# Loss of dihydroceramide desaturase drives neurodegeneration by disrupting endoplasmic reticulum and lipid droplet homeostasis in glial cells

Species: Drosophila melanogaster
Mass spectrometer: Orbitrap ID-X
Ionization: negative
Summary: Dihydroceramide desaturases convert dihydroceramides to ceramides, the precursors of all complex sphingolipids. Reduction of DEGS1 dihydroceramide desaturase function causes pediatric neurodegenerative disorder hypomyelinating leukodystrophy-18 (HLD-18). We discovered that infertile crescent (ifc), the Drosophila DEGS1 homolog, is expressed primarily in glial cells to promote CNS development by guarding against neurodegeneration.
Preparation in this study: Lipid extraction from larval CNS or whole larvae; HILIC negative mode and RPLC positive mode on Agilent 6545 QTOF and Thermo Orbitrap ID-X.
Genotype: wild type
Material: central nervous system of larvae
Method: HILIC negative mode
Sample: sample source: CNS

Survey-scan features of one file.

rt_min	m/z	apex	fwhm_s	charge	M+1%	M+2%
4.01	159.041	2.9e3	11	-	-	-
4.01	132.030	2.5e3	22	-	-	-
4.01	110.940	2.2e3	28	-	-	-
4.01	151.051	2.2e3	30	-	-	-
4.01	82.041	2.0e3	43	-	-	-
4.01	213.186	2.0e3	50	-	-	-
4.04	114.936	2.3e4	18	-	-	-
4.04	112.051	9.4e3	50	-	-	-
4.04	68.013	6.2e3	63	-	-	-
4.04	159.031	6.2e3	47	-	-	-
4.04	162.031	4.3e3	24	-	-	-
4.04	85.004	4.1e3	24	-	-	-
4.04	211.001	3.5e3	7	-	-	-
4.04	99.926	3.5e3	15	-	-	-
4.04	132.057	3.3e3	19	-	-	-
4.04	145.051	3.3e3	26	-	-	-
4.04	215.056	2.7e3	52	-	-	-
4.04	135.020	2.5e3	48	-	-	-
4.04	134.036	2.4e3	28	-	-	-
4.04	103.004	2.4e3	17	-	-	-
4.04	71.014	2.3e3	15	-	-	-
4.04	113.061	2.3e3	45	-	-	-
4.07	134.047	1.2e4	86	-	-	-
4.07	283.259	1.1e4	19	-	-	-
4.07	179.056	6.0e3	17	-	-	-
4.07	136.051	5.4e3	19	-	-	-
4.07	136.943	5.0e3	32	-	-	-
4.07	93.035	4.8e3	24	-	-	-
4.07	94.030	3.1e3	17	-	-	-
4.07	93.008	3.1e3	24	-	-	-
4.07	111.009	3.0e3	11	-	-	-
4.07	96.960	2.4e3	60	-	-	-
4.07	77.014	2.4e3	35	-	-	-
4.07	185.082	2.4e3	78	-	-	-
4.07	156.056	2.3e3	9	-	-	-
4.07	108.045	2.0e3	7	-	-	-
4.10	173.082	9.3e3	9	-	-	-
4.10	129.056	4.7e3	26	-	-	-
4.10	108.020	4.5e3	19	-	-	-
4.10	125.899	4.0e3	35	-	-	-
4.10	143.071	3.0e3	24	-	-	-
4.10	217.021	2.3e3	22	-	-	-
4.10	160.015	2.0e3	56	-	-	-
4.10	168.020	1.9e3	178	-	-	-
4.13	194.906	1.1e4	26	-	-	-
4.13	82.030	1.0e4	158	-	-	-
4.13	117.019	5.9e3	26	-	-	-
4.13	105.046	3.7e3	13	-	-	-
4.13	81.046	3.6e3	32	-	-	-
4.13	112.004	3.5e3	32	-	-	-
4.13	158.036	2.9e3	7	-	-	-
4.13	96.985	2.6e3	50	-	-	-
4.13	129.092	2.6e3	34	-	-	-
4.13	118.030	2.1e3	34	-	-	-
4.13	143.025	1.9e3	141	-	-	-
4.13	175.024	1.9e3	9	-	-	-
4.16	98.025	2.3e4	73	-	-	-
4.16	147.030	1.6e4	89	-	-	-
4.16	148.043	1.1e4	7	1	16	-
4.16	136.051	5.9e3	7	-	-	-
4.16	114.056	5.7e3	37	-	-	-
4.16	125.900	5.0e3	26	-	-	-
4.16	94.013	4.6e3	37	-	-	-
4.16	99.926	4.2e3	19	-	-	-
4.16	101.061	3.9e3	24	-	-	-
4.16	171.139	3.8e3	73	-	-	-
4.16	167.020	3.8e3	6	-	-	-
4.16	171.103	3.2e3	22	-	-	-
4.16	91.040	3.2e3	17	-	-	-
4.16	181.014	3.2e3	24	-	-	-
4.16	117.929	2.9e3	22	-	-	-
4.16	146.046	2.6e3	9	-	-	-
4.16	176.046	2.4e3	7	-	-	-
4.16	135.056	2.4e3	99	-	-	-
4.16	164.046	2.3e3	20	-	-	-
4.16	87.003	2.0e3	46	-	-	-
4.16	182.047	2.0e3	46	-	-	-
4.16	298.914	1.9e3	24	-	-	-
4.19	114.936	2.5e4	20	-	-	-
4.19	157.052	1.4e4	54	-	-	-
4.19	139.051	4.6e3	15	-	-	-
4.19	162.982	4.5e3	26	-	-	-
4.19	162.031	3.9e3	30	-	-	-
4.19	124.040	3.2e3	15	-	-	-
4.19	245.114	3.1e3	9	-	-	-
4.19	92.033	2.4e3	37	-	-	-
4.19	86.025	2.4e3	20	-	-	-
4.19	150.031	2.2e3	41	-	-	-
4.19	173.047	2.0e3	21	-	-	-
4.19	160.025	1.9e3	56	-	-	-
4.22	132.929	7.0e3	67	-	-	-
4.22	120.057	5.7e3	15	-	-	-
4.22	102.056	5.4e3	33	-	-	-
4.22	143.035	5.1e3	13	-	-	-
4.22	77.014	2.1e3	15	-	-	-
4.22	145.050	2.0e3	48	-	-	-
4.25	191.020	8.9e3	45	-	-	-
4.25	173.495	5.7e3	11	-	-	-
4.25	75.009	5.0e3	19	-	-	-
4.25	73.029	4.7e3	50	-	-	-
4.25	137.036	4.4e3	11	-	-	-
4.25	148.052	4.0e3	13	-	-	-
4.25	174.957	3.8e3	17	-	-	-
4.25	127.051	3.6e3	39	-	-	-
4.25	132.057	3.3e3	19	-	-	-
4.25	123.056	3.1e3	20	-	-	-
4.25	232.925	2.7e3	30	-	-	-
4.25	146.046	2.7e3	9	-	-	-
4.25	117.056	2.3e3	65	-	-	-
4.25	160.051	2.2e3	65	-	-	-
4.25	117.046	1.9e3	13	-	-	-
4.25	221.155	1.9e3	58	-	-	-
4.29	195.048	2.2e4	9	-	-	-
4.29	142.051	5.7e3	20	-	-	-
4.29	109.041	5.6e3	19	-	-	-
4.29	118.041	4.5e3	41	-	-	-
4.29	174.017	4.2e3	20	-	-	-
4.29	117.030	3.4e3	17	-	-	-
4.29	81.046	3.1e3	7	-	-	-
4.29	165.030	2.9e3	37	-	-	-
4.29	237.092	2.8e3	41	-	-	-
4.29	208.935	2.6e3	19	-	-	-
4.29	115.051	2.4e3	22	-	-	-
4.29	209.030	2.2e3	61	-	-	-
4.29	235.073	2.2e3	9	-	-	-
4.29	151.051	2.1e3	22	-	-	-
4.29	71.014	2.0e3	13	-	-	-
4.32	80.965	1.2e4	176	-	-	-
4.32	111.020	6.4e3	28	-	-	-
4.32	175.024	6.4e3	11	-	-	-
4.32	299.025	4.1e3	9	-	-	-
4.32	93.019	4.1e3	156	-	-	-
4.32	153.030	2.8e3	37	-	-	-
4.32	199.001	2.7e3	9	-	-	-
4.32	377.002	1.8e3	9	-	-	-
4.35	74.025	2.4e4	83	-	-	-
4.35	126.903	1.3e4	30	-	-	-
4.35	159.031	6.6e3	24	-	-	-
4.35	243.062	3.0e3	9	-	-	-
4.35	74.991	2.2e3	20	-	-	-
4.35	110.940	2.1e3	37	-	-	-
4.38	142.051	4.9e3	17	-	-	-
4.38	103.004	4.1e3	13	-	-	-
4.38	110.036	2.9e3	45	-	-	-
4.38	131.046	2.9e3	26	-	-	-
4.41	130.051	5.8e3	15	-	-	-
4.41	171.067	4.9e3	174	-	-	-
4.41	120.057	4.6e3	35	-	-	-
4.41	142.041	4.2e3	26	-	-	-
4.41	96.976	3.2e3	80	-	-	-
4.41	280.132	2.8e3	7	-	-	-
4.41	100.040	2.4e3	28	-	-	-
4.41	134.036	2.2e3	15	-	-	-
4.41	146.046	2.2e3	11	-	-	-
4.41	92.033	2.0e3	11	-	-	-
4.41	119.035	1.9e3	22	-	-	-
4.44	154.947	1.1e4	75	-	-	-
4.44	172.958	1.1e4	45	-	-	-
4.44	225.064	4.2e3	7	-	-	-
4.44	108.020	3.6e3	19	-	-	-
4.44	132.030	2.5e3	19	-	-	-
4.44	124.040	2.5e3	21	-	-	-
4.44	232.925	2.4e3	11	-	-	-
4.44	122.024	2.2e3	9	-	-	-
4.47	114.936	2.5e4	7	-	-	-
4.47	174.956	4.2e3	21	-	-	-
4.47	137.035	4.1e3	24	-	-	-
4.47	148.051	3.9e3	13	-	-	-
4.47	111.056	3.2e3	17	-	-	-
4.50	194.906	2.3e4	11	-	-	-
4.50	99.926	9.3e3	17	-	-	-
4.50	75.009	4.7e3	19	-	-	-
4.50	117.928	4.4e3	15	-	-	-
4.50	272.883	3.9e3	11	-	-	-
4.50	158.036	3.6e3	22	-	-	-
4.50	127.051	3.4e3	43	-	-	-
4.50	143.107	3.1e3	9	-	-	-
4.50	171.139	3.1e3	22	-	-	-
4.50	195.906	2.8e3	17	-	-	-
4.50	123.056	2.7e3	11	-	-	-
4.50	129.038	2.6e3	21	-	-	-
4.50	159.066	2.3e3	8	-	-	-
4.50	127.040	1.9e3	77	-	-	-
4.53	116.927	1.1e4	13	-	-	-
4.53	154.026	4.1e3	21	-	-	-
4.53	112.040	3.3e3	59	-	-	-
4.53	228.051	3.2e3	8	-	-	-
4.53	115.040	2.9e3	11	-	-	-
4.53	111.009	2.0e3	47	-	-	-
4.56	175.022	2.6e4	7	1	12	19
4.56	142.041	3.6e3	13	-	-	-
4.56	321.049	3.1e3	9	-	-	-
4.56	165.040	2.8e3	13	-	-	-
4.56	115.003	2.6e3	7	-	-	-
4.60	132.020	5.3e3	15	-	-	-
4.60	117.075	5.0e3	7	-	-	-
4.60	139.051	3.0e3	7	-	-	-
4.63	174.017	2.5e4	13	1	17	12
4.63	115.003	6.2e3	7	-	-	-
4.63	94.978	3.9e3	9	-	-	-
